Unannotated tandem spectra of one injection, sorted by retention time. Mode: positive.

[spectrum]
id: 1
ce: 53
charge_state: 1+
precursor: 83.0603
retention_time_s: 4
mz	INTENSITY
56.0498	999

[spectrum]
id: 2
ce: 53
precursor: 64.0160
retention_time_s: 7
mz	INTENSITY
55.5653	631
64.0184	999

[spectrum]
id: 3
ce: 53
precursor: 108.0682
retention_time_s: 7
mz	INTENSITY
62.9999	999
92.0032	540

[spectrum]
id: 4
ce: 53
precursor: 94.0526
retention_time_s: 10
mz	INTENSITY
63.5869	265
72.4371	277
86.7313	284
92.0027	999

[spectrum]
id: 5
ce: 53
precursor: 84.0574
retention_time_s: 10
mz	INTENSITY
56.0499	999
73.9330	337

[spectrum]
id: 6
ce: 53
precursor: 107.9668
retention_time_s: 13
mz	INTENSITY
63.0000	999
72.0806	465
76.9384	442
93.0569	414

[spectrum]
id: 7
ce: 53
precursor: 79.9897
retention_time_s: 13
mz	INTENSITY
52.1050	999
53.8868	969
67.7329	927

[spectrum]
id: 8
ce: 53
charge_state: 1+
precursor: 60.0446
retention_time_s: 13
mz	INTENSITY
60.0447	93
60.0811	999

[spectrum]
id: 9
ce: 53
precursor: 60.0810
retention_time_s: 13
mz	INTENSITY
54.9490	6
54.9702	6
60.0811	999

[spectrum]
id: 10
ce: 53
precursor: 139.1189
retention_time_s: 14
mz	INTENSITY
70.0649	319
72.0171	257
81.9975	250
92.1104	999
93.0448	499
98.0603	845
121.0397	808

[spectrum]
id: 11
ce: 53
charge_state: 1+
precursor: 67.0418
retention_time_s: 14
mz	INTENSITY
66.0340	818
66.6296	182
67.0294	999
67.0373	220

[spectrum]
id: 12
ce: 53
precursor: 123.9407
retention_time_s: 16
mz	INTENSITY
59.0678	574
77.0911	999
92.0026	577
105.9832	455

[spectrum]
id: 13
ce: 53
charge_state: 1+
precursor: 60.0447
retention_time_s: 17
mz	INTENSITY
56.3816	999

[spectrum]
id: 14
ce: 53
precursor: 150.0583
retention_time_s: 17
mz	INTENSITY
56.0499	532
61.0110	999
93.0670	387
119.8898	410

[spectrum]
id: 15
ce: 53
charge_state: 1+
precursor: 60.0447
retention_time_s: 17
mz	INTENSITY
51.1991	953
51.3781	999

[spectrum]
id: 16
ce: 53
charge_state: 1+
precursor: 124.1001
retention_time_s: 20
mz	INTENSITY
50.9356	237
59.0679	327
77.0913	999
115.8781	299

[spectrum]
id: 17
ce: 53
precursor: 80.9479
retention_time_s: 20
mz	INTENSITY
53.9979	504
54.0343	999

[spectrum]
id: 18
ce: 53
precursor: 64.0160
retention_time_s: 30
mz	INTENSITY
53.3854	746
61.2359	778
64.0181	999

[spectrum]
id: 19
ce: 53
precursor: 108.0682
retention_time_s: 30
mz	INTENSITY
62.9999	999
92.0016	600

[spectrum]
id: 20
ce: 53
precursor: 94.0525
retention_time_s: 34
mz	INTENSITY
50.2496	627
52.0186	999
55.5566	759
59.3899	633
61.3059	674
63.9889	739
77.4349	857
86.6979	808
86.9145	721

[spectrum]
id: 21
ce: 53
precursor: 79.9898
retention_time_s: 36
mz	INTENSITY
56.9622	999
60.2221	861
61.6636	879
64.9441	855
76.5387	974

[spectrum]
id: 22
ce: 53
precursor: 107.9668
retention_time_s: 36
mz	INTENSITY
62.9998	999
67.0418	412
102.9787	355

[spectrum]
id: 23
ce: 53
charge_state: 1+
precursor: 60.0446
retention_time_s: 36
mz	INTENSITY
60.0447	86
60.0811	999

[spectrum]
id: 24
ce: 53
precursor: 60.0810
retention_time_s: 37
mz	INTENSITY
60.0447	91
60.0811	999

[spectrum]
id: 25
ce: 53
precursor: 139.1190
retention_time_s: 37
mz	INTENSITY
60.9071	290
92.1102	774
93.0448	608
98.0601	999
100.1045	324
121.0399	966

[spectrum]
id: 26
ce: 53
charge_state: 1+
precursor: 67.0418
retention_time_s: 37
mz	INTENSITY
52.3287	691
60.2981	540
62.4674	567
63.3781	590
67.0420	999

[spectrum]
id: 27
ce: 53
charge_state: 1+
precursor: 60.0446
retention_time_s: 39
mz	INTENSITY
52.7561	842
53.8071	979
54.5398	889
55.2116	999
58.3637	930

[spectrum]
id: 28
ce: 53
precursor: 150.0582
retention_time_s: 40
mz	INTENSITY
53.0391	387
56.0499	999
61.0109	757
118.1430	425
127.8719	390
133.0318	673

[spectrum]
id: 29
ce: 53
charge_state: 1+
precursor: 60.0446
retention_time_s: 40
mz	INTENSITY
54.0318	999

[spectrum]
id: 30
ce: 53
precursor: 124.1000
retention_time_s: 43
mz	INTENSITY
56.9724	354
59.0678	337
77.0913	999

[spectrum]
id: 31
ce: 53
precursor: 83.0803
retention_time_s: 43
mz	INTENSITY
50.9157	764
54.0246	687
58.2205	740
58.3819	750
68.6315	999
71.6889	757

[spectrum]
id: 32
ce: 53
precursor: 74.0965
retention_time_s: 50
mz	INTENSITY
55.8429	30
74.0965	999

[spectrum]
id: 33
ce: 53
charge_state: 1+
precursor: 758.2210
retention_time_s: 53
mz	INTENSITY
61.0108	105
73.0469	251
79.0211	150
91.0575	999
114.0735	353
167.0557	182
225.0434	132
227.0226	127
299.0620	149
758.2229	533

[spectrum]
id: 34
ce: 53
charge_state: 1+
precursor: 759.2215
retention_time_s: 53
mz	INTENSITY
62.9899	108
73.0469	222
79.0211	152
91.0575	999
92.0045	139
114.0735	343
167.0553	148
227.0222	129
299.0619	104
759.2239	651

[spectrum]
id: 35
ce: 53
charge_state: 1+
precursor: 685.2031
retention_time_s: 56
mz	INTENSITY
67.0545	425
91.0541	325
91.9992	589
92.0056	999
236.2526	320
318.3214	322
490.4091	329

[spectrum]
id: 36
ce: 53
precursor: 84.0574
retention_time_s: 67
mz	INTENSITY
53.4718	518
56.0498	999
58.3797	563
74.1457	516
74.6184	560
80.7423	574

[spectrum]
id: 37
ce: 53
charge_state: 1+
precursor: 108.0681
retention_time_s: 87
mz	INTENSITY
60.0907	546
62.9998	999
67.0419	566
92.0029	845

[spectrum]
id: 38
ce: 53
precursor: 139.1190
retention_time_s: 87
mz	INTENSITY
85.8925	229
92.0036	745
92.1102	610
98.0603	999

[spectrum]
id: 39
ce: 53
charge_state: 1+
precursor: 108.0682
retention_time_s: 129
mz	INTENSITY
62.9998	999
67.0418	399
84.0602	403
89.9132	339
91.9996	878
92.0056	789

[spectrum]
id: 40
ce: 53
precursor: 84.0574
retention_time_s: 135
mz	INTENSITY
56.0498	999

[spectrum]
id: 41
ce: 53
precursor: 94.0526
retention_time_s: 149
mz	INTENSITY
52.0184	999

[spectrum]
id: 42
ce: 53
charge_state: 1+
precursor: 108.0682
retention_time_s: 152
mz	INTENSITY
62.9998	493
72.0810	216
92.0042	999

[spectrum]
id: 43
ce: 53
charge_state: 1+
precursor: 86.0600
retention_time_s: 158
mz	INTENSITY
58.0655	17
86.0602	999

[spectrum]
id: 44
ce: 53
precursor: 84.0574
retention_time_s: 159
mz	INTENSITY
51.1557	335
54.2392	291
56.0497	999
62.4343	324
65.1604	370

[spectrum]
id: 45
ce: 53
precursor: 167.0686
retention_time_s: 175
mz	INTENSITY
59.0625	440
60.0659	999
61.0020	580
62.0014	114
74.0140	198
90.0004	194
92.0017	117
102.0367	217
120.0604	121
167.0694	582

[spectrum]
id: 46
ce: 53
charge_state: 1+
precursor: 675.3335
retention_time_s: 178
mz	INTENSITY
58.0655	690
58.9953	453
73.0108	235
86.9900	74
88.0391	46
99.0264	188
116.0529	89
145.0316	71
162.0585	999
675.3322	147

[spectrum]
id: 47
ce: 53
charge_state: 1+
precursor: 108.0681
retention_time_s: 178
mz	INTENSITY
62.9998	999
91.0382	892

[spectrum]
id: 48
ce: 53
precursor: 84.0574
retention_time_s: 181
mz	INTENSITY
56.0498	999
67.9650	471

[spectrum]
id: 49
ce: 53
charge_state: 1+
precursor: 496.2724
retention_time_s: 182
mz	INTENSITY
79.0543	175
81.0700	130
91.0542	335
92.0029	149
93.0700	146
105.0701	258
119.0858	129
126.0222	454
478.2611	186
496.2690	999

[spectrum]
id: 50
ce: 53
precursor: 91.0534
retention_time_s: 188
mz	INTENSITY
64.8872	127
71.0683	113
73.0843	999

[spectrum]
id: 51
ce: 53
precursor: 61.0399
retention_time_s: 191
mz	INTENSITY
50.3584	38
61.0399	999

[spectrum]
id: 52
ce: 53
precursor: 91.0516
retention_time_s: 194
mz	INTENSITY
55.3103	105
59.4348	100
66.0969	109
73.0842	999
80.5918	110
87.4225	109
89.3397	110

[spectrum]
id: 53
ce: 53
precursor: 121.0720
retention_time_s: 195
mz	INTENSITY
61.0400	999

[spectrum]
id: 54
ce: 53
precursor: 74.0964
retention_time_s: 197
mz	INTENSITY
69.4278	26
74.0965	999

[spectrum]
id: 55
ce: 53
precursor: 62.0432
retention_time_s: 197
mz	INTENSITY
62.0370	675
62.0433	999

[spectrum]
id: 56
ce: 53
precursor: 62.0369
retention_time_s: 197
mz	INTENSITY
52.9753	12
62.0370	999

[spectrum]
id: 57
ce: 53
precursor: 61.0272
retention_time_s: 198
mz	INTENSITY
61.0400	999

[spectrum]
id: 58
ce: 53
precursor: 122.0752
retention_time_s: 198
mz	INTENSITY
61.0400	999
62.0370	362
62.0433	580
75.0758	29
105.0702	39

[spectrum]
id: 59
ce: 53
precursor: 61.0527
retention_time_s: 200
mz	INTENSITY
61.0400	999

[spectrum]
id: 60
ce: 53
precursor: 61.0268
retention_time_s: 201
mz	INTENSITY
61.0400	999

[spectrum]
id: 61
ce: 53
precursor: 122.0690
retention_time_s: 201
mz	INTENSITY
61.0400	999
62.0370	389
62.0433	594
75.0757	40
79.0544	25
105.0700	27

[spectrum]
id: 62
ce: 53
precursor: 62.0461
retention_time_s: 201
mz	INTENSITY
62.0370	663
62.0433	999

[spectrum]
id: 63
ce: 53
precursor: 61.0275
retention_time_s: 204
mz	INTENSITY
61.0400	999

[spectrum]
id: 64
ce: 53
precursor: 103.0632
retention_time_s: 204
mz	INTENSITY
61.0400	999
62.0370	354
62.0433	475

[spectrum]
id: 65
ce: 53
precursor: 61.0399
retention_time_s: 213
mz	INTENSITY
61.0400	999
61.0844	28

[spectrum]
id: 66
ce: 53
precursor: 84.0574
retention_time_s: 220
mz	INTENSITY
56.0498	999
57.7722	223
60.5217	221
68.3120	214
80.4149	228

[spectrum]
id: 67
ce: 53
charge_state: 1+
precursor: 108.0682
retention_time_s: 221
mz	INTENSITY
62.9998	999
90.0310	535
99.8520	439

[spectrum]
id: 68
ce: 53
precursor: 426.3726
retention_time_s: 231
mz	INTENSITY
91.0543	75
92.0002	95
92.0064	45
105.0701	39
117.0575	36
118.0654	43
258.1859	83
402.2781	33
410.3441	57
426.3733	999

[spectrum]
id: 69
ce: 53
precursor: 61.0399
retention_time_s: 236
mz	INTENSITY
58.9102	17
61.0400	999

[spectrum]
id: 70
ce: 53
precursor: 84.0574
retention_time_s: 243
mz	INTENSITY
55.9992	351
56.0498	999

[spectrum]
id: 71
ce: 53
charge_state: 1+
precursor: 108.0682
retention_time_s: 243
mz	INTENSITY
62.9999	999
92.0004	653

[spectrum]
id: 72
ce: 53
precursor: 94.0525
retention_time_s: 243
mz	INTENSITY
50.5227	837
51.9458	848
64.4198	889
65.0418	808
70.1069	848
71.5139	882
75.7544	882
80.1214	948
87.7392	999
91.2137	904

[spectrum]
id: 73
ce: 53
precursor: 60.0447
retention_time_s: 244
mz	INTENSITY
60.0448	106
60.0811	999

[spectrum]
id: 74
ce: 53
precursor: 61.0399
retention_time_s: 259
mz	INTENSITY
54.5867	23
56.5943	18
61.0400	999

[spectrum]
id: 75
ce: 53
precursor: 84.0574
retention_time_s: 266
mz	INTENSITY
51.4856	336
53.5201	360
56.0499	999
61.8602	378
62.8742	425
67.1421	452

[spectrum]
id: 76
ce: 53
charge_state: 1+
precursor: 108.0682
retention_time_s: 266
mz	INTENSITY
62.9995	999
65.0510	829
97.9018	731

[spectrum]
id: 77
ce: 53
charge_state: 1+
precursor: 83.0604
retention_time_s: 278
mz	INTENSITY
56.0498	999

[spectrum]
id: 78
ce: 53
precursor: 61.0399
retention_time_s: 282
mz	INTENSITY
55.1558	26
61.0400	999

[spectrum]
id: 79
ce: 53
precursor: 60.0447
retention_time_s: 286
mz	INTENSITY
60.0447	99
60.0811	999

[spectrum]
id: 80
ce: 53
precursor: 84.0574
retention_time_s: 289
mz	INTENSITY
52.0658	190
56.0498	999
69.0429	209

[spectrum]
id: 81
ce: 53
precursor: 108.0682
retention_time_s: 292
mz	INTENSITY
63.0000	705
72.9321	541
92.0033	999

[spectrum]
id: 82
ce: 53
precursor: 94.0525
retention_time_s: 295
mz	INTENSITY
52.0184	420
92.0007	999
92.0061	473

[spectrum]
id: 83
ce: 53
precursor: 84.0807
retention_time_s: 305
mz	INTENSITY
56.0498	431
84.0808	999

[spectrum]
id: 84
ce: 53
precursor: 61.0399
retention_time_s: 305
mz	INTENSITY
50.6769	32
57.6363	33
61.0400	999

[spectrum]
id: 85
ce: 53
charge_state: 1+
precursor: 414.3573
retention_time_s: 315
mz	INTENSITY
55.0547	60
57.0339	57
60.0811	127
67.0545	149
69.0701	62
81.0699	103
84.0808	42
85.0285	999
95.0857	134
109.1013	44

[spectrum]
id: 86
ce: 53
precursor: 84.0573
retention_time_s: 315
mz	INTENSITY
56.0498	999

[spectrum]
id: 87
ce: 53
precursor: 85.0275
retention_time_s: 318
mz	INTENSITY
52.0088	754
52.9913	875
57.9690	778
57.9737	804
58.0523	775
66.8957	742
69.9266	874
71.0564	815
72.0218	999
73.0693	728

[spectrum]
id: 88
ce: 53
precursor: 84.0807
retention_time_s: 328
mz	INTENSITY
56.0498	547
84.0809	999

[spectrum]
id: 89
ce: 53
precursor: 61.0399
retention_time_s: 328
mz	INTENSITY
52.2613	38
61.0400	999

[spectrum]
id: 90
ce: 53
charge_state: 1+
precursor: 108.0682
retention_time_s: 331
mz	INTENSITY
52.0467	869
78.1047	999

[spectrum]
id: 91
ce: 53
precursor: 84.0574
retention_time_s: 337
mz	INTENSITY
55.0275	407
56.0498	999

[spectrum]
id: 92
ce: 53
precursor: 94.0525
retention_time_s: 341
mz	INTENSITY
52.0184	849
67.9939	864
94.0526	999

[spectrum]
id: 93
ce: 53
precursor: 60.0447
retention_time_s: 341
mz	INTENSITY
57.9962	51
60.0447	999

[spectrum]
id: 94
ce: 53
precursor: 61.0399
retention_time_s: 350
mz	INTENSITY
61.0399	999
61.0843	159

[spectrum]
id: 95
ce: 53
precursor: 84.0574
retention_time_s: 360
mz	INTENSITY
53.0025	551
55.9969	272
56.0499	999

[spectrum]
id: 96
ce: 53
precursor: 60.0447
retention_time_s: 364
mz	INTENSITY
52.0284	40
60.0447	999

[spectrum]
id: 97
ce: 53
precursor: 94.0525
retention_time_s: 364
mz	INTENSITY
52.0186	831
54.0370	709
94.0532	999

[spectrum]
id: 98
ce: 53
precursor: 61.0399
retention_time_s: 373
mz	INTENSITY
61.0400	999
61.0846	137

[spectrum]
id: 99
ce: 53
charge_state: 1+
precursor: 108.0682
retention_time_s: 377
mz	INTENSITY
61.9392	378
62.9998	999
92.0028	564

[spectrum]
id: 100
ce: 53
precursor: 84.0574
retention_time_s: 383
mz	INTENSITY
53.0026	692
56.0498	999

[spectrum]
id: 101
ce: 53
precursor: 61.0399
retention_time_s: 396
mz	INTENSITY
61.0400	999
61.0844	40

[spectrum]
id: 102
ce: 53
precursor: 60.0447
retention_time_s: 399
mz	INTENSITY
59.7143	19
60.0447	647
60.0811	999

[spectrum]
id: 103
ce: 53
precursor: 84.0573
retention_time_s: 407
mz	INTENSITY
52.9913	318
53.0026	999
56.0498	354
62.9603	375

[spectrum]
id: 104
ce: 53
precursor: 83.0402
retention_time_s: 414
mz	INTENSITY
70.7372	625
73.5044	999

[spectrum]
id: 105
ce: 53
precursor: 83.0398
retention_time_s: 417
mz	INTENSITY
57.0701	199
61.0288	184
74.0600	198
74.0965	999

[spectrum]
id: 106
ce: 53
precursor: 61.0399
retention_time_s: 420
mz	INTENSITY
51.0229	17
54.1683	18
57.8285	17
59.1899	19
61.0400	999

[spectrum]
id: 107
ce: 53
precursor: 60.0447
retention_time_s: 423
mz	INTENSITY
60.0447	417
60.0811	999

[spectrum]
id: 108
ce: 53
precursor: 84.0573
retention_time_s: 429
mz	INTENSITY
53.0027	591
56.0499	999
57.9287	309
60.9140	290

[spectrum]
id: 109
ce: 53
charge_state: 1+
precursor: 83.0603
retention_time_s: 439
mz	INTENSITY
57.0399	431
83.0605	999

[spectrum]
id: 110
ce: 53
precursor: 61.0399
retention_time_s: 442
mz	INTENSITY
53.8891	13
59.1041	13
61.0400	999

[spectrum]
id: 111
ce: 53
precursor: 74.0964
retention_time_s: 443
mz	INTENSITY
56.0499	26
74.0965	999

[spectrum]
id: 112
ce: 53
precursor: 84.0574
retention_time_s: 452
mz	INTENSITY
56.0499	999

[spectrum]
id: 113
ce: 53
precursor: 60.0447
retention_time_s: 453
mz	INTENSITY
60.0447	266
60.0811	999

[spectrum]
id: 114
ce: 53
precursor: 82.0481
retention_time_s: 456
mz	INTENSITY
55.0376	999

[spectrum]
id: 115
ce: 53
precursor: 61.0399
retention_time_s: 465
mz	INTENSITY
50.8419	11
51.2095	11
57.2546	11
61.0400	999

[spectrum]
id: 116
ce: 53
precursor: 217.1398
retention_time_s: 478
mz	INTENSITY
85.0745	174
98.0778	67
101.0693	127
111.0811	664
114.0726	80
128.1077	97
129.1047	999
140.0794	108
170.1312	122
217.1402	672

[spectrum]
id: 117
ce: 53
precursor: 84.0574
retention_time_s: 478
mz	INTENSITY
53.0025	527
56.0497	999

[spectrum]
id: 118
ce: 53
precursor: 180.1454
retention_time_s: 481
mz	INTENSITY
60.0575	56
74.0867	180
91.9993	71
92.0058	72
92.1103	999
103.0850	49
121.0957	42
133.1370	312
139.1188	80
180.1458	859

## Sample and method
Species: Mus musculus
Instrument: Thermo Q Exactive Orbitrap
Dose: 3 µg per mouse
Time: 4 h after injection
Treatment: intracerebroventricular leptin
Material: duodenum intestinal content
This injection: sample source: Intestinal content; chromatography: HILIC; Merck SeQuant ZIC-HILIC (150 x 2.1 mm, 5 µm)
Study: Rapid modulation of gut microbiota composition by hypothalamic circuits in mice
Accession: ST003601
